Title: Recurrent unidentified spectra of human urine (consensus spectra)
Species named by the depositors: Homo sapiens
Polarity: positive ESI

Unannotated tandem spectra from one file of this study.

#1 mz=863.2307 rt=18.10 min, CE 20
strong (>30%): 451.092 391.070 317.070
medium (5-30%): 433.081 335.080 293.070 275.059
weak (<5%): 664.516 533.681 391.041

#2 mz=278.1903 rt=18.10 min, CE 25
strong (>30%): 278.190
weak (<5%): 249.151 211.064 149.023

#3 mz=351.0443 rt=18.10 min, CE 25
strong (>30%): 186.018 152.031
medium (5-30%): 351.044 231.062 174.054
weak (<5%): 283.133 265.122 199.020 130.064 90.975

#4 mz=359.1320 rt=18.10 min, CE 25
strong (>30%): 183.100
medium (5-30%): 359.133 308.900 290.051 178.227
weak (<5%): 313.020 269.282 165.102 71.955 56.024

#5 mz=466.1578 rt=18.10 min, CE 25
strong (>30%): 443.142
medium (5-30%): 461.152 425.130
weak (<5%): 466.157 327.160 290.140 237.149 219.138 151.112 98.060

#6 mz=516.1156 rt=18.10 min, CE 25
strong (>30%): 280.051 254.072 236.061
medium (5-30%): 456.083 296.046 293.991 240.020 239.021 196.030 178.228

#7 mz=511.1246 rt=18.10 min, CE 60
strong (>30%): 293.069 275.059 247.064 220.029 56.965
medium (5-30%): 317.069 265.075 257.049 193.054 175.043

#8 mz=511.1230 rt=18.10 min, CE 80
strong (>30%): 275.059 247.064 56.965
medium (5-30%): 265.075 231.069 229.054 215.074 202.019 194.014 117.070

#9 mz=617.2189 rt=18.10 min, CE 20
strong (>30%): 400.128 321.118 312.113 242.107
medium (5-30%): 437.113 233.102 219.060 215.055 205.123 178.228

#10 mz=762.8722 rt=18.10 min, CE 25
strong (>30%): 300.156 70.065
medium (5-30%): 567.279 521.273 470.226 424.219 396.224 342.319 268.130 203.103

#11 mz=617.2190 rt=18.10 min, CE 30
strong (>30%): 233.102
medium (5-30%): 321.118 312.112 242.107 228.065 224.096 219.060 210.055 205.123 159.117

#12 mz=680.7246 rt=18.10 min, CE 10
strong (>30%): 680.724
medium (5-30%): 651.230 533.787 387.727 175.118 171.843 85.091 74.029
weak (<5%): 664.255 150.881

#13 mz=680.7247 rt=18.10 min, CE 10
strong (>30%): 680.724
medium (5-30%): 178.229
weak (<5%): 615.790 615.087 570.410 567.566 455.421 349.233 274.936 117.972

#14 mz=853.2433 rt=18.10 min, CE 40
strong (>30%): 280.061 239.022
medium (5-30%): 263.069 262.051 253.074 249.018 235.063 221.011 217.053 193.016

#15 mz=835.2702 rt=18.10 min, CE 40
strong (>30%): 465.195 303.091 297.102 279.091 261.081 235.101
medium (5-30%): 447.185 270.086 253.112 233.085

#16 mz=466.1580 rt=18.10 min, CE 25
strong (>30%): 461.152 443.142
medium (5-30%): 425.131
weak (<5%): 466.158 457.157 363.185 341.150 327.160 290.140

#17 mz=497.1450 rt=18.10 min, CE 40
strong (>30%): 297.101 279.091
medium (5-30%): 363.076 321.100 273.081 261.080 253.111 239.021 235.101 84.081

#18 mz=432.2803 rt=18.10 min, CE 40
strong (>30%): 89.060
medium (5-30%): 372.701 299.117 290.321 245.106 229.110 199.200 172.923 148.880 133.086

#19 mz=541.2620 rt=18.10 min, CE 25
strong (>30%): 541.262
weak (<5%): 540.271

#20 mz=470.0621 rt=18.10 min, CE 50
strong (>30%): 249.032 220.029
medium (5-30%): 268.051 248.024 231.022 230.025 222.045 202.018 165.055 145.101

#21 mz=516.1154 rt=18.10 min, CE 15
strong (>30%): 456.084 340.084 280.051
medium (5-30%): 438.073 358.048 354.052 293.991 254.072 236.061 178.230

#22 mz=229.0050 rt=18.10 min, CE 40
strong (>30%): 158.988
medium (5-30%): 168.972 151.039 140.978 116.966 115.982 88.953 81.070 56.965
weak (<5%): 143.086

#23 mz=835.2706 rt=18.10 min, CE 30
strong (>30%): 465.196
medium (5-30%): 483.207 384.845 357.102 347.080 297.101 279.091 261.081 226.766 178.225

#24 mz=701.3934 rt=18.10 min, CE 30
strong (>30%): 701.393
medium (5-30%): 635.326 630.946 604.413 513.553 303.060 274.333 129.102
weak (<5%): 219.857

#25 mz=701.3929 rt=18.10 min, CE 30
strong (>30%): 701.392
medium (5-30%): 683.893 544.904 477.151 435.126 397.782 206.981 129.102 76.015 72.081

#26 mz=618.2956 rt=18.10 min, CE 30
strong (>30%): 203.110
medium (5-30%): 604.784 413.920 230.901 230.738 220.137 196.181 143.107 112.106 82.001

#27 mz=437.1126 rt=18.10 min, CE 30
strong (>30%): 297.101
medium (5-30%): 377.091 321.101 320.118 307.086 303.091 279.091 261.051 253.111 235.101

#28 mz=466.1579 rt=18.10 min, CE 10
strong (>30%): 443.142
medium (5-30%): 466.156 461.152 425.131
weak (<5%): 290.139

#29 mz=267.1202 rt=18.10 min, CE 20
strong (>30%): 267.121
medium (5-30%): 220.906
weak (<5%): 245.106 245.070 243.090 227.095 226.954 207.102 202.895 136.061

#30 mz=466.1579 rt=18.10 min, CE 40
strong (>30%): 443.142 363.185
medium (5-30%): 461.152 425.131 381.195 361.169 345.174 327.163 309.153 172.943

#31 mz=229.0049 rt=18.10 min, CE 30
strong (>30%): 158.988
medium (5-30%): 201.010 186.983 182.999 168.972
weak (<5%): 140.977 115.982 95.086 81.070 56.965

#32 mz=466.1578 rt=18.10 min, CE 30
strong (>30%): 443.142
medium (5-30%): 461.152 425.131 363.185
weak (<5%): 466.158 457.158 345.174 341.150 327.161 98.060

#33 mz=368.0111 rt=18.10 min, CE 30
strong (>30%): 283.049 265.038
medium (5-30%): 363.006 344.995 284.052 266.042 247.027 199.021 193.120 185.012

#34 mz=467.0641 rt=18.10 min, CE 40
strong (>30%): 305.047 263.037
medium (5-30%): 357.042 287.037 265.052 191.016 145.101
weak (<5%): 329.047 291.031 245.026

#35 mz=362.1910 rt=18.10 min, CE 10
strong (>30%): 362.191
weak (<5%): 159.117

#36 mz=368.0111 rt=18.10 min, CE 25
strong (>30%): 363.006 344.995 283.049 265.038
medium (5-30%): 345.998 326.984 266.041 247.027 199.021 193.120

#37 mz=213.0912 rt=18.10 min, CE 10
strong (>30%): 213.091
weak (<5%): 211.073 202.068 193.062 190.016 185.104 181.065 172.006

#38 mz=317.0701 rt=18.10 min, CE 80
strong (>30%): 56.965
medium (5-30%): 219.069 217.054 199.043 148.005 146.997 129.994 128.986 91.054
weak (<5%): 201.059

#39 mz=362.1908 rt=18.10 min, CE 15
strong (>30%): 362.191
weak (<5%): 159.117 142.036

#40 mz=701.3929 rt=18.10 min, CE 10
strong (>30%): 701.393

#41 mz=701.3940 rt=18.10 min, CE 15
strong (>30%): 701.393

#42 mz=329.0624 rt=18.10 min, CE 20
strong (>30%): 223.020 164.037 130.049 122.026 107.048
medium (5-30%): 313.147 265.903 235.133 217.122 88.038

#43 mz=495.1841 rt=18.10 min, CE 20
strong (>30%): 495.184 319.152

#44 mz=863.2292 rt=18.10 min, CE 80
strong (>30%): 275.059 247.064 56.965
medium (5-30%): 293.070 265.075 249.080 231.069 229.054 219.069 128.986

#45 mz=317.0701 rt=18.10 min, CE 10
strong (>30%): 317.070
weak (<5%): 299.201 275.059

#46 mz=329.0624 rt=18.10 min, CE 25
strong (>30%): 164.037 130.049 122.026 107.048 88.038
medium (5-30%): 237.908 223.020 217.122 163.983 85.027

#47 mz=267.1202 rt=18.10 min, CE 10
strong (>30%): 267.120
medium (5-30%): 243.922 225.911 220.906
weak (<5%): 261.933 244.965 244.921 238.917 226.954 202.895

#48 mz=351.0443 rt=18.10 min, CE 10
strong (>30%): 351.044
medium (5-30%): 152.031
weak (<5%): 333.206 311.019 309.099 231.062 186.019 174.055 61.039

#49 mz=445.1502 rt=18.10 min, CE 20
strong (>30%): 404.089 403.128 385.117
medium (5-30%): 445.149 325.096 300.077 288.077
weak (<5%): 328.072 316.072 281.107

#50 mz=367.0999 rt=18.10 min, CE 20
strong (>30%): 321.122 191.070
medium (5-30%): 307.065 263.073 191.106
weak (<5%): 367.104 349.201 325.073 311.117 281.084

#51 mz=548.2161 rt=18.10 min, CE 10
strong (>30%): 548.216
medium (5-30%): 427.195
weak (<5%): 489.165 372.184 233.152

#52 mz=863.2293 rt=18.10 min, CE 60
strong (>30%): 317.070 293.070 275.059 247.064
medium (5-30%): 289.075 265.075 257.049 229.054 193.053 56.965

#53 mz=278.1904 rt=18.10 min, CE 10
strong (>30%): 278.190
weak (<5%): 261.148 255.054 237.043 149.023

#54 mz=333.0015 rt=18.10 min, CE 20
strong (>30%): 333.001 253.044
medium (5-30%): 269.037 254.048 251.022
weak (<5%): 315.195 293.045 289.166 287.201 265.013

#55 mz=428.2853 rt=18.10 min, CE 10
strong (>30%): 428.285 411.259 387.017
medium (5-30%): 412.262 405.027 388.020 253.180 133.086
weak (<5%): 253.141 89.059

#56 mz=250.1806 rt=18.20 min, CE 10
strong (>30%): 250.179
medium (5-30%): 245.105 227.096 226.927 58.065
weak (<5%): 232.168 232.132 232.096 227.916 227.022

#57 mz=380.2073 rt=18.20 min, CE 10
strong (>30%): 380.207
weak (<5%): 275.128

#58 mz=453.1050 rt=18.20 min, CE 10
strong (>30%): 453.105
weak (<5%): 425.111 415.660 348.732 334.997 277.142 236.072 217.104 146.001 113.860

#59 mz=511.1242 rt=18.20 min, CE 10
strong (>30%): 470.063 451.091 391.070
medium (5-30%): 469.102 433.081 425.082 317.069 294.030
weak (<5%): 398.250 88.909

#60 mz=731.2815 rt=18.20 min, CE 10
strong (>30%): 731.281
medium (5-30%): 661.190 624.454 561.150 555.247 316.669 280.166 251.785 178.227 166.067

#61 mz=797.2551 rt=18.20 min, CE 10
strong (>30%): 451.092
medium (5-30%): 797.255 621.224 391.070
weak (<5%): 779.245 657.396 413.798 369.153 317.072 316.148

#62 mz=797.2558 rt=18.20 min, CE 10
strong (>30%): 451.092
medium (5-30%): 797.256 621.222 391.071 178.227
weak (<5%): 571.043 379.711 354.429 111.899 84.962

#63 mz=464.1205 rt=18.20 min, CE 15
strong (>30%): 404.088
medium (5-30%): 464.124 405.089 288.059
weak (<5%): 422.741 422.100 325.865 253.180 253.143 130.064

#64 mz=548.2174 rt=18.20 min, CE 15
strong (>30%): 548.217 427.197 233.154
medium (5-30%): 507.026 409.186 372.185 371.972 251.165
weak (<5%): 502.178 129.066

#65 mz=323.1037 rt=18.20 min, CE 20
strong (>30%): 277.096
medium (5-30%): 236.061 233.070
weak (<5%): 305.175 292.085 259.843 254.071 234.169 223.050 70.041

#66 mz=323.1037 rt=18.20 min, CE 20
strong (>30%): 277.096
medium (5-30%): 233.070
weak (<5%): 314.036 305.139 295.108 265.729 258.844 251.080 219.179 70.886

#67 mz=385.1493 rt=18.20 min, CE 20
strong (>30%): 385.148 209.115
weak (<5%): 354.133 354.109 317.022 306.771 229.922 209.154 199.022 56.899

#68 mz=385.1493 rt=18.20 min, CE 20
strong (>30%): 385.147 209.115
weak (<5%): 293.135 250.939 232.928 227.124 214.918 209.153 199.021 191.106

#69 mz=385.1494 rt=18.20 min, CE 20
strong (>30%): 385.148 209.115
medium (5-30%): 232.929
weak (<5%): 365.226 330.850 227.127 218.219 214.919 143.880

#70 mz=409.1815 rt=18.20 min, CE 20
strong (>30%): 409.183 233.151
medium (5-30%): 386.044 368.033 233.117 178.229
weak (<5%): 233.080 216.131 191.107 145.101

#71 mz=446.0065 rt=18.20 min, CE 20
strong (>30%): 446.005 422.988 376.000 357.990 348.005 329.995
medium (5-30%): 361.983 360.006 341.993 305.994

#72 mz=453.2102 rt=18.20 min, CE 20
strong (>30%): 453.210
medium (5-30%): 277.142
weak (<5%): 350.333 335.405 266.332 241.815 209.857 161.073 88.871 83.915

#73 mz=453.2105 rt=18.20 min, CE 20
strong (>30%): 453.210
medium (5-30%): 277.142
weak (<5%): 442.187 438.104 329.796 308.116 277.178 211.261 145.920 95.985

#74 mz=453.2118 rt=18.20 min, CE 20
strong (>30%): 453.210
medium (5-30%): 435.096 319.062 277.177 277.141
weak (<5%): 449.429 407.489 319.079 318.140 278.776

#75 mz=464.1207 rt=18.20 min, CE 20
strong (>30%): 404.089
medium (5-30%): 405.090 328.072 288.078
weak (<5%): 386.077 360.101 358.083 316.072 300.077 246.067

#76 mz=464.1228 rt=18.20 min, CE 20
strong (>30%): 459.117 441.107 381.086 353.091 321.065
medium (5-30%): 446.326 363.076 335.081 307.086 303.054

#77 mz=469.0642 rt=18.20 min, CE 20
strong (>30%): 335.043
medium (5-30%): 469.063 377.054 359.043 353.054 336.050 307.047 293.172 267.052 249.042

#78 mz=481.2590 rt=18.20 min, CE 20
strong (>30%): 481.263
medium (5-30%): 305.100
weak (<5%): 311.733 310.278 299.731 194.888 166.032 159.894 131.005 111.076

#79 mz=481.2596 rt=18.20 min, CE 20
strong (>30%): 481.262 305.100
weak (<5%): 441.121 439.907 426.159 305.187 287.358 252.227 239.105 66.008

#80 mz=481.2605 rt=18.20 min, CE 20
strong (>30%): 481.263
medium (5-30%): 305.100 189.111
weak (<5%): 364.414 356.134 305.136 305.069 212.912 188.108 178.229

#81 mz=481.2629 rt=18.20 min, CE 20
strong (>30%): 481.262 305.100
weak (<5%): 322.310 310.386 305.137 265.196 263.819 241.727 239.837 74.016

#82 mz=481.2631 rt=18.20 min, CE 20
strong (>30%): 481.263
medium (5-30%): 305.100
weak (<5%): 361.761 345.668 305.171 256.784 255.733 248.040 233.968 191.221

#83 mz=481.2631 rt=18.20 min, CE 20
strong (>30%): 481.263
medium (5-30%): 307.048 305.186 305.100
weak (<5%): 462.404 244.835 178.225 87.895 72.907 58.972

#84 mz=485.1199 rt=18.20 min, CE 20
strong (>30%): 309.090
weak (<5%): 485.123 465.670 439.844 347.907 327.111 291.724 273.815 253.291 70.041

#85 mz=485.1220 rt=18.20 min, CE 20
strong (>30%): 309.091
weak (<5%): 485.123 439.843 365.128 358.711 335.859 327.148 309.167 114.066 65.891

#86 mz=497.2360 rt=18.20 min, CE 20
strong (>30%): 497.237
medium (5-30%): 321.066
weak (<5%): 420.497 407.713 352.830 339.076 332.982 321.131 312.017 127.899

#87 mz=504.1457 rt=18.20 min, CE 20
strong (>30%): 328.112
medium (5-30%): 504.143 444.120 133.086
weak (<5%): 481.285 313.115 299.062 272.199 178.227 89.060

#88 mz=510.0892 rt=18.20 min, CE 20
strong (>30%): 469.064 353.053 335.042
medium (5-30%): 451.053 377.053 359.043 336.050 316.198 311.042 293.032

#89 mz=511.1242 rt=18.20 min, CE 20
strong (>30%): 391.070 317.070 275.059
medium (5-30%): 470.064 451.091 433.081 336.041 335.080 294.030 293.070

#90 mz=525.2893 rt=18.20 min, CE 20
strong (>30%): 525.290
medium (5-30%): 309.044
weak (<5%): 391.036 386.371 343.002 280.046 227.833 151.156

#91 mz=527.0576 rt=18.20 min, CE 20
strong (>30%): 463.018 445.007 356.991 328.996 328.012
medium (5-30%): 486.034 359.007 310.002 286.986 273.986

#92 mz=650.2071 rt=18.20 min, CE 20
strong (>30%): 650.205 474.173
medium (5-30%): 434.323 391.071 317.070 264.779 178.227
weak (<5%): 477.020 267.226 265.989

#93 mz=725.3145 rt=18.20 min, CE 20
strong (>30%): 612.255 436.223
medium (5-30%): 705.551 611.657 500.294 487.173 339.252 312.694 221.760 71.080

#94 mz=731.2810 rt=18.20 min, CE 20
strong (>30%): 555.248 403.128 385.117
medium (5-30%): 731.279 561.151 543.140 471.118 463.226 445.138 178.226

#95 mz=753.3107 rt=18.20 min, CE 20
strong (>30%): 577.278
medium (5-30%): 407.084
weak (<5%): 633.886 550.254 513.693 491.689 422.455 406.089 279.805 109.079

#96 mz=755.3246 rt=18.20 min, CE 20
strong (>30%): 642.266 466.234
medium (5-30%): 751.138 517.184 388.655 341.149 310.972 310.328 180.848 114.067

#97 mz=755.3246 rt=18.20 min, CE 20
strong (>30%): 642.266 466.234
medium (5-30%): 517.182
weak (<5%): 701.317 630.706 473.478 341.150 215.007 201.795 172.126

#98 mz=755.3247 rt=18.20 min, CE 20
strong (>30%): 642.266 466.234
medium (5-30%): 715.468 599.546 529.780 517.181 498.285 307.108 156.055 66.035

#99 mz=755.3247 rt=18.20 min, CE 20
strong (>30%): 642.266 466.234
medium (5-30%): 517.183 466.195
weak (<5%): 701.260 570.983 511.540 480.374 455.040 423.440

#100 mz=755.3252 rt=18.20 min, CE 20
strong (>30%): 642.266 466.234
medium (5-30%): 517.179
weak (<5%): 708.074 612.005 604.885 588.772 341.150 327.089 293.937
